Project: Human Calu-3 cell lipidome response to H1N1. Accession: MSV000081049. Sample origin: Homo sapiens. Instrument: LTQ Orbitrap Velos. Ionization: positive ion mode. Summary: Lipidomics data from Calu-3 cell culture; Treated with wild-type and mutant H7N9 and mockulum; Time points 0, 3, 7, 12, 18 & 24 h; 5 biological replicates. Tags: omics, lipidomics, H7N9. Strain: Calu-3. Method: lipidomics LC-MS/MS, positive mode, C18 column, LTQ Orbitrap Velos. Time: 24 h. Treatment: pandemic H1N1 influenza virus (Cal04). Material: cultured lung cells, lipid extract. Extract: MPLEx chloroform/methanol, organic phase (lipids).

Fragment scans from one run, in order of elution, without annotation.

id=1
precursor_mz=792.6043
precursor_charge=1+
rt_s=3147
# m/z|intensité
733.4678|5
609.4778|21
587.4971|9
185.0749|5
184.0713|100
146.9802|26
//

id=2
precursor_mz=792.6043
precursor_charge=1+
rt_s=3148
# m/z|intensité
774.7750|4
734.6770|5
733.5330|100
651.5809|5
609.6416|16
607.6254|6
184.0654|14
//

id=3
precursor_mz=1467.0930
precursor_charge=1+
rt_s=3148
# m/z|intensité
1408.1576|7
918.7206|4
917.6783|7
916.7161|5
749.6553|6
748.6051|13
747.6010|14
746.5978|6
735.6058|38
734.6154|95
733.6431|100
732.6188|47
//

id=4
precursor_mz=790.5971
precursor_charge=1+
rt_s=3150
# m/z|intensité
772.7238|18
755.6115|5
731.6564|31
692.4727|15
679.0060|4
649.7946|14
607.1671|8
605.6270|100
604.5410|9
338.3358|5
184.9844|5
184.0535|56
//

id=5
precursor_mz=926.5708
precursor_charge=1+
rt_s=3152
# m/z|intensité
909.5912|12
908.5955|15
907.7059|5
815.4226|4
765.6263|5
754.8967|5
741.9832|4
734.0159|7
732.6024|100
670.5623|5
666.7131|12
644.7581|4
620.6055|5
283.3099|6
//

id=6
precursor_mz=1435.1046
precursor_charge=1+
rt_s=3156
# m/z|intensité
915.6239|100
746.6187|10
733.6005|5
732.5837|92
717.6093|4
703.6130|62
702.5756|9
//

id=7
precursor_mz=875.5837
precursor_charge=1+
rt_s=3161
# m/z|intensité
858.5282|22
857.6598|7
843.4873|16
831.9340|25
830.7076|8
829.8303|5
787.6666|6
780.2784|6
765.6143|31
757.8380|11
707.6594|25
692.4818|6
690.6650|80
661.6018|12
641.6525|17
637.7845|20
615.6172|100
614.6874|35
613.7074|20
590.7574|36
585.5127|16
533.6441|12
378.3022|13
184.1540|19
//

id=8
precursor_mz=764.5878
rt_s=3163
# m/z|intensité
746.5413|36
705.8844|15
686.5996|17
667.5270|5
666.5952|44
623.6951|5
601.3116|6
584.7390|28
524.3522|21
476.3937|8
253.2178|9
184.0427|100
//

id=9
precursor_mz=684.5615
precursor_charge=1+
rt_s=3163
# m/z|intensité
506.5148|5
284.2827|4
283.2796|11
282.2762|9
266.2725|33
265.2693|100
264.2660|94
253.2694|11
252.2660|11
//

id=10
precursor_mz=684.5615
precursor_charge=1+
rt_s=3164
# m/z|intensité
666.5646|9
522.6611|44
521.5760|16
520.5258|10
506.7094|17
505.6614|10
504.5816|100
503.5059|57
502.5449|35
445.4933|6
283.2782|4
266.3117|27
265.2291|65
264.2070|69
//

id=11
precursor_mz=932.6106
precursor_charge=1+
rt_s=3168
# m/z|intensité
914.5751|92
913.6296|81
887.6810|24
886.0925|100
874.7748|70
872.7235|29
871.6725|33
856.6775|10
855.3068|18
840.0255|29
830.4088|17
806.7975|18
798.7433|8
766.5892|34
754.7303|82
732.5590|20
690.4910|52
658.3730|18
592.2858|31
590.5979|16
572.3694|97
564.5704|27
554.1787|34
530.8092|39
506.3758|26
482.3673|12
474.1437|36
452.5388|46
372.3720|16
361.2751|17
332.1213|34
313.3849|19
309.3428|21
299.9820|9
292.7979|34
286.9837|38
//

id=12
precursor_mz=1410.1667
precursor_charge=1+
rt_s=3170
# m/z|intensité
889.6674|56
888.6738|43
733.5770|6
732.5981|7
720.6218|5
719.5758|4
706.6035|78
705.6501|100
704.9415|5
679.5865|6
678.6180|11
//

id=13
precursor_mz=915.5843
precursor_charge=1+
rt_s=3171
# m/z|intensité
655.5603|6
371.2911|13
341.3013|15
315.2653|6
297.2531|4
184.0711|100
104.1059|6
//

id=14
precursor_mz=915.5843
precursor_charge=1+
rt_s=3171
# m/z|intensité
732.5936|9
655.5740|100
371.3808|14
//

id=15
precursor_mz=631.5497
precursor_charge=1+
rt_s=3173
# m/z|intensité
343.4271|48
342.3273|100
341.2908|40
//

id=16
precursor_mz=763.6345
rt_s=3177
# m/z|intensité
665.4474|61
578.5157|25
343.1674|4
325.1554|14
186.0753|13
185.0749|15
184.0709|100
//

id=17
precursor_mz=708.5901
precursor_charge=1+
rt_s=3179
# m/z|intensité
186.0754|21
185.0747|33
184.0712|100
//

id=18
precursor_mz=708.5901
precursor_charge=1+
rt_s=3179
# m/z|intensité
690.6838|10
186.0439|29
185.0287|37
184.0207|100
//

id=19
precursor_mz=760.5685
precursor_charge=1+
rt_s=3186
# m/z|intensité
186.0129|10
185.0196|23
183.9986|100
//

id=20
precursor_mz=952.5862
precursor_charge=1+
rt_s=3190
# m/z|intensité
934.9336|6
934.3193|7
892.4677|5
759.5109|7
758.6559|100
710.5997|4
709.5245|4
692.6318|19
668.4474|4
610.7013|5
605.6954|9
369.3743|9
281.2837|10
//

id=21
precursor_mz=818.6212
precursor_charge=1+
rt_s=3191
# m/z|intensité
816.8188|10
809.5563|6
802.3981|7
800.7402|20
780.6273|5
765.9631|5
759.5946|52
758.4825|17
733.5524|4
731.7877|6
692.0787|4
659.7020|9
648.7106|14
637.0400|10
635.5682|25
633.5739|10
624.5720|8
580.6942|5
562.3691|13
552.5259|8
550.3865|5
536.4136|5
522.4486|4
509.3101|5
500.4982|4
483.5911|6
455.3667|6
185.1020|10
184.0362|100
//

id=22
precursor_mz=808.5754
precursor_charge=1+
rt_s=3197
# m/z|intensité
808.5803|13
800.8363|6
790.7990|24
766.5160|17
749.6458|17
628.6689|14
625.3679|12
587.7916|9
544.4567|10
512.5713|5
482.8582|9
259.9398|4
183.9954|100
//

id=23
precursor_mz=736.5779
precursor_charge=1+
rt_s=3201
# m/z|intensité
718.5649|48
186.0087|9
184.9630|11
183.9727|100
//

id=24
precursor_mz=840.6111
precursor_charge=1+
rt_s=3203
# m/z|intensité
830.4945|33
828.3577|26
822.7638|100
781.5100|84
780.9088|90
779.5481|20
742.7637|38
728.4326|31
708.8885|16
699.6082|19
676.3873|14
663.5698|23
655.7980|84
650.3080|12
601.7684|19
570.2078|19
556.4350|29
542.5252|11
533.8384|9
504.1155|6
488.2750|9
476.3762|15
422.4758|10
321.2349|24
290.2304|24
274.1650|10
184.0589|65
//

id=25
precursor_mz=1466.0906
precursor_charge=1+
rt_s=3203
# m/z|intensité
1406.1693|5
943.6526|4
942.6448|5
916.6162|7
915.6975|5
760.6569|9
759.5852|19
758.6313|12
748.6328|5
747.6792|15
746.6385|10
734.5869|33
733.5847|100
732.5920|81
707.6370|13
706.6162|14
//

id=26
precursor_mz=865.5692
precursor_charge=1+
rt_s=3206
# m/z|intensité
854.1562|9
795.0283|9
780.8740|25
767.7155|26
728.6515|10
724.5692|11
723.4803|10
682.5299|35
680.7814|100
629.3970|15
625.5252|15
622.5172|5
609.3633|23
577.9413|14
575.5479|14
561.1707|8
540.8525|20
509.6713|11
467.2034|9
300.1229|15
267.0687|7
185.2016|15
183.9679|11
//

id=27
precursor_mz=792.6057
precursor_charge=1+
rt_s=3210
# m/z|intensité
774.7981|4
733.5013|4
630.7576|4
612.7614|7
609.6602|16
537.5265|8
262.3062|4
184.0968|100
166.0881|5
//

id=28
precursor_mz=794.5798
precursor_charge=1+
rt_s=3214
# m/z|intensité
763.4204|8
735.6320|45
632.6636|31
616.7605|8
614.5940|29
611.4637|31
610.5479|26
503.4128|8
479.2772|8
439.4614|16
408.2842|8
361.2489|16
221.2430|5
184.9272|5
184.0709|100
//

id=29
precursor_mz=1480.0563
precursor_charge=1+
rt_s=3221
# m/z|intensité
1420.1531|7
942.7974|4
941.6707|5
904.7303|4
773.6271|9
772.5848|10
760.5896|15
759.6109|100
758.6070|70
747.6034|4
746.6304|5
735.6833|8
734.6322|7
722.6498|12
721.6144|71
720.5530|65
//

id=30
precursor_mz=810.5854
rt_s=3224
# m/z|intensité
792.6638|11
710.1777|4
709.5756|11
698.6674|11
691.6366|16
648.5523|5
611.7056|30
537.6354|7
507.4883|6
452.2139|4
186.1123|8
184.9717|17
184.0180|100
//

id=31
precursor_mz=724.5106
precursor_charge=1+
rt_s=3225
# m/z|intensité
719.8715|17
714.1555|11
706.6072|97
705.2014|15
701.8629|7
666.5570|31
665.5033|60
626.4534|40
619.5692|7
601.5996|34
600.5281|100
599.6194|20
598.3627|30
578.3823|15
553.3176|6
445.6843|8
444.3943|24
416.4793|12
366.2650|49
365.2889|41
364.2283|63
361.2642|17
360.3817|47
359.1750|16
327.1890|27
320.9690|7
296.6824|6
185.0387|6
//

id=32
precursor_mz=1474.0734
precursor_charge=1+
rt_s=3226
# m/z|intensité
1415.0403|9
941.6127|11
899.6531|5
773.6459|5
772.6321|18
760.5916|7
759.7667|17
758.6915|86
742.6813|19
732.5790|14
730.6591|8
716.5804|100
715.6821|24
714.6397|14
//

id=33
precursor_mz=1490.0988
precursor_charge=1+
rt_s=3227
# m/z|intensité
1431.2125|5
941.7614|8
915.7343|7
772.6841|12
758.6140|100
746.6498|9
732.6304|92
732.0096|4
//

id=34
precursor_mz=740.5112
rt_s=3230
# m/z|intensité
599.4963|100
330.2758|4
313.2706|47
203.1771|7
184.0713|99
//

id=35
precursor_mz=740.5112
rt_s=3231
# m/z|intensité
728.7058|19
723.4309|4
697.8425|7
696.4688|22
691.8091|6
681.5836|7
680.6584|8
641.7407|6
616.0076|5
605.6429|8
599.4701|28
459.3822|6
457.7097|5
443.1080|4
410.3054|11
334.9642|13
183.9520|100
//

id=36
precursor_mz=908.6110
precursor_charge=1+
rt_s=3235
# m/z|intensité
891.5631|77
890.8900|100
875.2627|36
850.0537|80
848.4009|78
801.9672|4
771.7100|22
767.8468|67
762.6729|19
754.1869|12
746.6422|86
734.8201|32
626.4961|25
606.5146|8
603.9681|39
576.7725|20
563.6903|27
517.2753|21
502.3532|30
495.8968|14
490.3104|21
429.1491|17
400.8716|15
380.2026|41
342.0257|32
340.9767|46
309.2856|41
307.9689|24
//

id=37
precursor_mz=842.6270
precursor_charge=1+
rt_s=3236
# m/z|intensité
824.8522|13
808.0902|5
783.6312|12
657.5789|5
184.0588|100
//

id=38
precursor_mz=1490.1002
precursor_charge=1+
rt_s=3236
# m/z|intensité
1432.1919|10
942.7379|6
916.7142|5
915.6373|5
773.6622|17
772.7338|13
760.6680|14
759.6160|100
758.6353|91
747.6515|14
746.6503|14
734.6610|13
733.6320|90
732.6212|86
//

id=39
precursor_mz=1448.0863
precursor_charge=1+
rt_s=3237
# m/z|intensité
1389.0631|6
941.7429|8
772.6926|14
758.5820|100
704.6484|11
690.5850|82
//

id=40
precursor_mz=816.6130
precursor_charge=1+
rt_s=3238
# m/z|intensité
798.7296|28
757.5413|100
756.3231|24
729.5435|5
728.7169|6
718.7662|7
675.4432|41
653.7180|5
633.7297|4
631.7430|40
601.4151|6
576.2794|5
532.1936|5
502.2200|7
394.8397|5
351.0974|6
309.3403|8
183.9941|59
//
